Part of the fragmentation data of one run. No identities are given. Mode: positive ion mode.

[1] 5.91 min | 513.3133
511.287 100
351.259 17
260.211 15
259.208 63
241.196 56
177.129 24
175.148 38
173.133 16
171.114 21
161.131 49
159.118 24
149.131 15
149.096 14
135.119 17
133.102 26
109.102 17
107.086 24
105.070 16

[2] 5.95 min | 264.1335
244.937 20
217.076 21
217.046 33
215.023 22
209.116 20
203.023 28
201.007 20
162.991 19
158.029 20
156.038 64
149.011 100
147.030 40
132.025 18
131.004 71
124.121 20
123.116 21
101.011 20
97.027 25

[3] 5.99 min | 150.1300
150.127 16
148.110 4
136.108 12
135.105 100
134.097 31
122.096 2
121.084 5
120.082 8
118.066 6
117.071 2
116.929 2
108.081 3
107.072 4
106.067 5
105.057 3
95.069 2
93.056 2
91.058 5

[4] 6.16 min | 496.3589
496.364 22
494.389 3
478.356 7
448.879 4
402.852 3
401.802 3
346.010 4
342.893 4
313.276 8
303.224 4
257.005 3
238.163 4
236.149 12
186.081 3
185.077 10
184.074 100
162.119 3
158.964 3

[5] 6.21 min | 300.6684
281.126 33
270.923 33
269.912 39
251.916 38
243.134 38
239.935 37
239.239 32
235.058 54
234.137 38
209.052 36
197.049 44
193.102 38
191.033 34
184.100 38
172.073 33
170.103 33
104.107 100
93.071 34

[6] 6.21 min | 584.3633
544.363 9
527.294 17
526.285 39
525.281 100
507.270 7
503.203 7
482.260 15
481.259 21
446.840 7
425.277 8
369.199 11
367.193 9
341.189 7
331.143 7
321.216 6
271.130 7
155.009 7
104.108 7

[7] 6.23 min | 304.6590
268.143 16
266.112 21
258.043 15
240.102 29
228.982 26
210.971 38
198.970 20
192.959 19
185.077 22
184.074 100
172.953 16
158.040 15
139.032 20
136.931 50
125.001 20
112.990 29
109.104 15
104.109 34

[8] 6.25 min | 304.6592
287.947 36
263.024 33
240.033 33
238.928 34
228.980 75
225.110 34
210.970 75
192.959 46
186.079 38
185.133 33
184.074 100
181.025 50
180.959 46
167.038 36
136.932 80
125.000 32
112.990 46
104.105 36

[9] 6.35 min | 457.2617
417.237 60
417.011 15
408.850 18
394.819 15
375.180 20
363.161 15
358.181 23
332.154 21
331.152 100
282.061 15
281.170 29
279.175 15
261.246 15
198.996 20
176.992 31
174.957 17
145.995 15
91.056 14

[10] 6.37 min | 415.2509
415.245 100
409.168 14
400.164 16
397.078 14
395.896 14
388.334 14
383.782 16
377.891 14
339.152 14
282.042 15
253.070 16
185.130 13
170.113 14
121.115 20
121.100 22
112.996 14
107.087 15
104.109 14

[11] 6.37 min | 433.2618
415.195 15
402.193 11
387.695 8
387.142 8
357.190 8
307.148 7
306.139 14
305.137 100
279.900 7
273.139 22
266.283 13
256.130 8
255.126 23
252.099 8
237.114 10
154.942 7
140.138 8
105.143 8

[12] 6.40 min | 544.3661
499.229 9
498.234 13
487.268 9
486.276 11
485.262 28
469.851 8
459.294 11
458.291 25
457.358 9
457.292 100
441.294 37
329.892 10
293.060 9
289.223 8
265.970 9
229.951 9
146.983 27
104.107 23

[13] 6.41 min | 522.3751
522.379 56
520.359 6
506.374 6
504.369 8
504.352 11
476.241 8
461.286 8
435.298 9
434.292 23
433.294 70
418.301 9
417.299 17
339.283 8
236.150 39
228.974 6
185.076 10
184.073 100
104.108 27

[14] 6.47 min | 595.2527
595.248 100
541.171 12
519.063 13
509.280 12
506.306 14
501.923 13
485.202 12
447.059 15
433.803 18
395.143 14
369.234 27
282.981 48
271.169 13
264.970 22
208.000 21
197.080 12
148.040 13
104.111 12

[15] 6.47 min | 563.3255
563.322 100
543.136 14
487.827 9
452.830 13
442.807 11
423.121 9
411.042 9
311.237 9
281.207 12
281.060 11
261.188 11
196.126 10
191.141 11
171.020 9
133.104 12
124.085 12
110.108 12
104.108 23

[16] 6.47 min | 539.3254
537.333 61
494.115 69
487.849 82
487.308 72
435.064 100
424.498 84
409.877 60
397.863 65
390.867 76
379.281 62
293.868 74
281.150 64
263.135 62
256.077 77
235.101 71
203.181 64
148.127 92
105.070 69

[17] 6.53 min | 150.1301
150.127 23
138.091 3
136.106 8
135.971 2
135.104 100
134.097 53
123.101 3
122.098 5
121.086 6
120.082 20
119.074 6
118.066 2
116.929 2
108.077 5
107.087 2
103.048 2
93.069 4
64.967 2

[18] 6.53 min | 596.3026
596.298 60
594.364 13
551.262 14
535.274 28
510.264 32
509.263 100
494.221 15
491.253 52
434.329 13
429.303 29
389.307 39
302.999 15
282.065 16
282.032 15
207.998 46
189.990 18
121.973 13
104.109 14

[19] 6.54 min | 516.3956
516.388 100
513.131 15
508.233 15
436.006 20
410.191 17
380.848 15
355.893 18
353.959 15
292.314 16
237.120 17
235.144 16
213.048 19
144.993 16
140.072 14
133.104 20
132.100 17
110.977 18
104.108 53

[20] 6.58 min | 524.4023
522.388 4
507.387 6
506.385 36
419.311 5
397.065 5
386.868 5
313.208 5
237.153 15
236.150 100
222.130 4
204.130 5
175.160 6
171.018 4
163.152 7
145.105 7
144.106 9
135.119 5
109.102 5

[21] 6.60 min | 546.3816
546.376 20
488.306 5
487.307 9
461.321 5
460.312 46
459.469 3
459.308 100
459.153 3
444.317 9
443.317 27
423.174 3
324.922 3
197.074 3
184.075 8
177.130 3
125.098 3
97.027 3
63.976 3

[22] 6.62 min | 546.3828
474.829 12
461.316 16
460.307 45
459.311 100
444.326 14
443.313 26
432.850 10
423.912 10
418.264 10
379.936 10
374.239 11
367.090 12
291.148 10
241.157 9
232.139 10
198.987 11
184.074 19
135.112 10

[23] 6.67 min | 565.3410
565.335 100
560.625 6
537.192 6
499.790 7
494.828 7
488.808 7
455.145 7
431.807 7
424.855 6
402.844 7
378.862 8
369.232 8
367.147 6
361.162 6
338.064 8
188.922 8
186.922 6
162.101 6

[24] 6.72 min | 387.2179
364.896 6
337.266 6
326.336 15
325.331 28
324.326 100
314.877 5
311.893 5
310.913 6
304.837 5
303.151 5
302.884 5
299.861 6
299.123 13
276.841 6
264.929 6
260.976 5
149.134 4
137.137 5

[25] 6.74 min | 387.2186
369.117 5
368.891 6
326.324 10
325.830 6
325.331 22
324.327 100
321.980 8
292.902 6
278.901 6
253.108 6
239.935 8
235.058 7
215.112 6
195.009 5
178.936 6
137.132 5
111.039 5
109.024 10

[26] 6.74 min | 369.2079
350.861 15
345.225 14
325.324 15
324.327 100
324.036 14
302.181 15
299.103 16
280.926 17
260.857 13
255.039 16
240.117 19
235.904 17
195.118 15
181.100 13
178.082 14
169.195 18
163.984 15
142.015 13

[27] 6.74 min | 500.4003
484.395 11
482.388 30
480.963 6
480.154 6
395.310 6
372.159 6
371.165 9
357.178 6
339.298 7
335.922 7
237.154 8
236.268 7
236.198 7
236.150 100
230.951 7
181.117 7
163.072 7
113.055 7

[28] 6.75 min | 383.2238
381.174 12
325.326 19
324.325 100
313.198 10
307.243 12
303.955 11
299.920 11
289.100 11
236.033 10
225.118 14
216.147 13
157.100 11
151.077 10
128.058 11
127.145 13
109.100 11
98.975 11
98.096 10

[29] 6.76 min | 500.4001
500.395 100
484.417 6
484.388 7
483.378 6
482.385 18
480.850 7
438.404 8
426.843 8
425.158 6
405.185 6
372.890 6
371.174 7
322.856 6
301.217 6
277.021 6
238.156 11
237.155 15
236.151 74

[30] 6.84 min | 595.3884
595.382 100
521.760 10
521.310 8
512.126 9
509.268 8
480.413 8
458.842 8
443.795 8
423.195 9
404.307 8
395.833 13
371.860 8
317.177 8
304.914 8
271.156 9
257.145 9
255.075 10
226.961 9

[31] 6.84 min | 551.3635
551.356 100
489.286 13
473.344 19
461.262 13
426.793 19
398.820 15
374.051 17
352.870 14
348.952 16
283.042 14
265.010 17
262.928 14
189.168 13
184.074 13
177.032 18
158.961 17
150.987 15
135.005 14

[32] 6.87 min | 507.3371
507.330 100
401.196 9
396.863 8
395.484 10
392.837 7
371.162 10
368.880 10
358.862 8
336.996 10
306.856 14
302.878 9
265.179 7
236.914 7
226.944 7
222.908 9
220.937 7
199.091 12
149.093 9

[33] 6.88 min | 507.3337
507.332 100
419.836 8
414.827 8
414.791 7
394.832 9
381.217 11
371.154 8
363.230 7
359.247 7
347.856 7
339.144 7
329.147 7
324.363 8
270.920 7
261.906 7
171.062 8
107.966 7
104.103 7

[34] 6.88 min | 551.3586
551.352 100
541.541 21
536.777 16
513.109 17
507.211 16
436.364 22
389.279 15
384.898 20
372.797 18
364.239 18
327.193 22
319.926 15
270.316 35
227.066 18
213.022 16
195.104 15
184.080 20
109.073 18

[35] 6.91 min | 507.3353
507.328 100
499.064 12
448.849 12
432.879 12
422.822 11
418.846 11
411.268 11
409.857 14
397.228 15
396.855 16
388.004 12
344.871 10
331.216 15
325.245 13
325.037 13
286.878 10
250.191 11
113.081 13

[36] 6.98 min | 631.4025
629.350 9
573.206 12
551.157 9
501.259 8
496.809 9
468.794 11
399.253 10
371.220 10
335.865 9
330.224 12
328.197 33
327.258 11
327.193 100
262.915 9
261.166 11
184.073 9
180.021 10
175.147 10

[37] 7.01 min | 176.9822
176.979 30
174.972 34
168.963 18
164.974 16
158.968 60
151.964 18
150.962 22
144.964 17
140.958 100
133.983 14
132.082 18
122.951 51
120.088 19
118.930 15
116.933 21
116.001 15
108.084 20
101.944 15

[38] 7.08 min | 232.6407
221.129 18
213.074 15
212.131 19
203.073 26
202.107 21
200.070 16
193.930 15
193.100 100
192.798 21
185.789 16
185.044 19
184.092 37
175.090 38
172.037 18
157.105 18
154.999 18
122.075 17
97.998 18

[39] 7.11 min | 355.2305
312.922 37
294.896 56
282.218 38
273.185 38
254.198 38
238.166 40
214.162 69
212.917 38
175.135 52
175.107 38
171.118 43
145.104 79
143.085 49
141.066 37
133.103 100
131.086 40
122.094 89
117.069 56

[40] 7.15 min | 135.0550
122.091 10
121.948 18
121.088 100
120.084 27
110.008 18
106.065 24
93.061 16
91.062 19

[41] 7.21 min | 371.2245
344.172 11
340.072 12
324.325 18
304.886 11
286.144 10
246.115 38
245.115 100
224.933 11
217.193 12
213.128 21
193.080 14
177.014 11
173.119 11
157.103 12
128.065 11
121.064 12
120.053 11
119.093 12

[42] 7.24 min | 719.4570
603.133 8
593.732 8
578.263 8
372.227 18
371.218 53
369.255 9
369.205 8
354.204 14
353.210 13
247.124 8
246.119 13
245.115 100
219.100 14
217.116 12
214.121 9
213.125 19
164.080 15
148.084 9

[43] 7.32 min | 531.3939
512.109 89
499.345 64
477.357 64
466.793 69
447.304 71
406.857 64
399.254 66
398.781 73
371.845 77
359.164 68
353.866 77
353.198 81
348.904 100
342.912 97
305.175 85
297.169 71
283.009 94
194.938 82

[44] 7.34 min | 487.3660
487.364 57
471.336 8
454.194 8
385.211 9
370.874 6
369.207 7
368.202 24
367.196 100
353.209 6
351.197 6
333.807 6
270.115 6
247.100 7
219.095 6
187.028 6
185.136 7
181.152 6
153.093 6

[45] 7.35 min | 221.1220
219.103 20
175.096 20
157.103 24
157.019 30
152.067 22
149.010 70
145.074 20
143.083 37
139.007 30
131.002 100
121.069 20
117.074 26
112.990 30
110.050 23
105.071 51
103.058 20
98.976 27
97.064 23

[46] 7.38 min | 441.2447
369.148 87
368.173 74
338.204 72
337.219 78
321.166 100
311.293 78
306.898 91
303.193 72
301.082 76
299.090 63
274.924 72
259.111 72
232.946 63
212.943 65
186.924 85
184.067 74
183.105 76
175.144 65

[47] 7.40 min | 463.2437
364.236 8
362.915 9
361.206 26
352.870 8
346.343 8
345.197 15
344.201 21
343.320 8
343.196 100
337.197 9
322.176 7
262.915 9
255.093 11
214.086 8
194.933 7
169.051 8
158.964 8
121.097 11

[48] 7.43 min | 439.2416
363.234 5
361.236 4
356.216 5
355.216 21
339.212 9
338.209 23
337.206 100
328.188 5
321.231 5
320.201 9
319.343 4
319.196 55
245.223 6
234.105 5
200.929 4
149.137 6
125.103 5
98.977 4

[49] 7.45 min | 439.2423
419.210 8
356.217 7
355.220 23
343.206 7
338.272 7
338.211 34
337.206 100
337.098 7
321.207 12
320.198 15
319.195 74
317.174 6
287.155 7
263.109 9
187.052 6
142.029 7
107.087 6
99.984 6

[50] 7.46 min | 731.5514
636.736 9
620.781 9
593.747 11
557.740 9
446.214 9
415.208 10
401.283 22
399.257 9
399.201 13
397.220 9
381.268 9
378.271 25
377.263 100
376.270 16
375.252 9
347.144 9
199.021 11
135.056 10

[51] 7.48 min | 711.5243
645.372 9
603.778 8
561.120 8
398.849 9
379.225 29
378.337 8
377.263 25
377.160 8
375.237 17
372.897 8
359.256 8
358.239 20
357.241 100
354.015 8
347.196 11
285.148 9
241.145 9
173.080 9

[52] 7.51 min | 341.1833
341.180 100
269.102 11
253.206 10
250.090 13
241.079 15
224.073 11
223.067 17
221.090 10
206.908 10
191.051 11
184.039 23
183.036 11
179.040 12
174.134 10
171.031 20
121.106 11
111.984 13
105.001 15

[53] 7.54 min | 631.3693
553.335 38
535.317 38
319.203 100
275.186 30
275.143 32
263.141 38
237.167 64
223.149 38
212.153 30
211.147 87
199.145 31
181.123 37
171.119 41
159.116 31
149.097 52
125.058 37
121.101 38
119.088 45

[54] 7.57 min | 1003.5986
654.348 6
653.348 11
375.249 5
374.239 22
373.235 100
371.217 4
356.228 8
355.222 17
246.118 6
245.115 46
244.110 5
215.142 4
214.133 6
193.085 5
181.086 4
164.082 5
163.075 4
121.024 6

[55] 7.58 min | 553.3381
317.147 42
289.155 43
237.163 52
235.147 35
223.149 45
215.107 38
213.158 34
211.149 100
209.128 61
208.123 44
197.132 42
183.115 38
171.116 54
169.100 45
163.108 39
131.088 33
123.082 33
105.070 56

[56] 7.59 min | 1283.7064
1200.371 7
1176.646 10
1166.537 9
1152.888 10
1135.265 12
1134.012 6
656.348 8
655.446 13
655.342 16
654.346 44
653.345 100
651.204 7
651.102 9
649.808 7
643.538 9
516.920 9
403.283 7
379.237 13

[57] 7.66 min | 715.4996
574.822 9
535.243 10
504.262 7
473.260 7
385.257 9
383.252 19
380.230 20
379.332 12
379.223 31
356.227 22
355.222 100
336.145 8
335.176 7
274.308 10
241.114 8
173.138 8
158.967 11
150.013 7

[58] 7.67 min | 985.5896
922.723 11
864.213 14
860.724 14
838.628 12
655.804 12
654.344 25
653.346 30
629.255 10
556.219 11
508.835 10
404.287 10
398.915 10
357.235 9
356.231 22
355.227 100
257.190 11
226.948 10
158.964 10

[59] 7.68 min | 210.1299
191.144 16
179.138 15
177.146 16
162.951 15
153.019 18
149.013 31
139.003 17
134.994 18
133.013 19
131.002 100
121.106 17
119.091 20
112.991 15
109.104 22
107.084 20
105.073 29
98.976 59
93.070 30

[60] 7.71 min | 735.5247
591.280 9
518.791 9
452.855 8
405.485 7
404.307 8
404.275 13
403.292 23
399.250 9
397.156 8
364.859 9
362.206 8
359.256 46
356.228 39
355.225 100
289.927 12
288.914 8
274.149 11
273.140 18

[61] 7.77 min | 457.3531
457.352 100
406.857 11
391.174 10
383.073 10
355.196 12
331.219 12
326.143 9
324.897 10
322.856 11
314.203 11
297.077 13
293.179 10
254.262 11
210.970 12
198.993 11
175.026 10
125.034 11
110.062 12

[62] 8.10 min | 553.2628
553.258 100
551.362 9
519.158 11
515.803 9
482.256 8
460.869 10
456.228 9
437.237 13
421.187 11
420.203 11
402.269 14
344.848 9
339.217 12
315.170 12
302.891 10
206.105 12
174.089 9
158.971 11

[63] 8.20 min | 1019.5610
889.172 5
706.176 4
660.288 8
659.283 9
651.676 5
609.832 5
569.694 6
387.284 6
385.800 4
385.268 11
384.258 26
383.257 100
381.286 5
381.236 6
378.339 5
289.144 5
243.959 5
175.136 4

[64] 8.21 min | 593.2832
593.276 100
577.831 6
575.294 5
535.265 6
534.248 7
533.251 18
503.261 7
479.837 7
450.308 8
412.835 5
373.165 7
331.259 7
319.161 5
301.086 5
252.895 7
243.937 6
220.115 11
158.971 8

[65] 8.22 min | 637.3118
637.304 35
582.247 47
581.242 100
561.212 18
552.277 23
536.799 16
525.175 72
470.126 19
469.099 17
452.876 15
393.090 15
362.930 16
344.867 16
337.027 25
324.854 18
239.060 16
226.950 48
179.063 17

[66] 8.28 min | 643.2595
643.255 100
622.841 5
605.148 5
531.602 6
458.842 5
450.816 5
420.852 5
410.872 5
405.220 8
391.308 7
390.261 5
369.890 6
305.914 6
304.914 5
301.215 8
265.201 5
227.979 8
226.946 6

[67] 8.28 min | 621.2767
619.416 49
594.269 42
593.279 42
589.259 47
562.242 44
561.251 100
534.267 81
485.140 38
477.325 38
383.248 37
353.259 47
339.202 40
326.844 46
319.225 38
313.019 49
302.881 37
194.840 51
158.972 58

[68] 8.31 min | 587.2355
587.228 100
559.278 7
545.262 8
545.174 7
544.249 10
543.239 20
509.199 8
487.853 7
484.220 7
483.213 7
480.819 7
467.825 9
455.224 8
363.260 7
331.272 10
301.228 10
243.947 9
203.133 9

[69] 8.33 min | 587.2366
587.232 100
569.211 8
543.240 13
527.217 10
512.210 8
511.237 8
511.204 7
505.317 8
501.221 9
496.215 8
482.213 9
443.335 9
427.826 7
419.384 6
385.175 7
338.833 7
322.892 6
319.133 7

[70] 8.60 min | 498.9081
496.413 21
362.168 24
360.284 20
359.258 18
348.149 19
342.184 18
341.185 50
335.237 18
333.245 33
315.164 20
313.174 19
226.949 100
158.963 35
147.121 19
127.040 23
117.073 17
107.966 17
90.979 18

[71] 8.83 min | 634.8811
598.894 10
567.319 10
548.777 15
476.853 10
465.303 10
432.830 12
400.878 10
393.335 13
366.892 12
362.944 18
362.921 21
354.338 10
294.947 15
264.978 10
239.132 13
227.967 12
226.953 100
179.109 12

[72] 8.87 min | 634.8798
632.464 11
598.898 11
598.499 15
565.248 10
563.281 10
475.835 9
455.905 14
432.928 9
405.821 14
362.932 12
328.891 15
294.933 16
277.150 12
255.113 11
241.213 16
227.952 15
226.953 100
158.964 18

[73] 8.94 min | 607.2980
607.292 100
605.419 4
574.278 4
558.836 3
547.268 7
494.960 5
460.831 3
449.245 3
417.210 3
336.929 7
293.158 3
270.982 3
266.964 3
266.103 4
258.193 4
249.103 4
226.952 7
200.953 16

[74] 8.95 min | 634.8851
632.414 17
631.449 16
598.377 13
472.793 14
381.299 14
362.960 14
362.915 15
323.134 17
309.109 13
294.935 20
294.875 16
291.161 16
277.184 15
229.255 13
226.951 100
158.965 45
151.109 16
121.069 13

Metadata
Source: Acropora yongei
Mass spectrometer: maXis
Preparation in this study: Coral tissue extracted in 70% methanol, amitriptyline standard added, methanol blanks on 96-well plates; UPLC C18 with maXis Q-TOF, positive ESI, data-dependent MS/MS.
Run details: method: C18 UPLC, positive ESI, maXis Q-TOF; material: coral tissue extract; extract: 70% methanol
Dataset: Coral response to environmental and endogenous stimuli
Keywords: coral, bleaching, growth, ontogeny
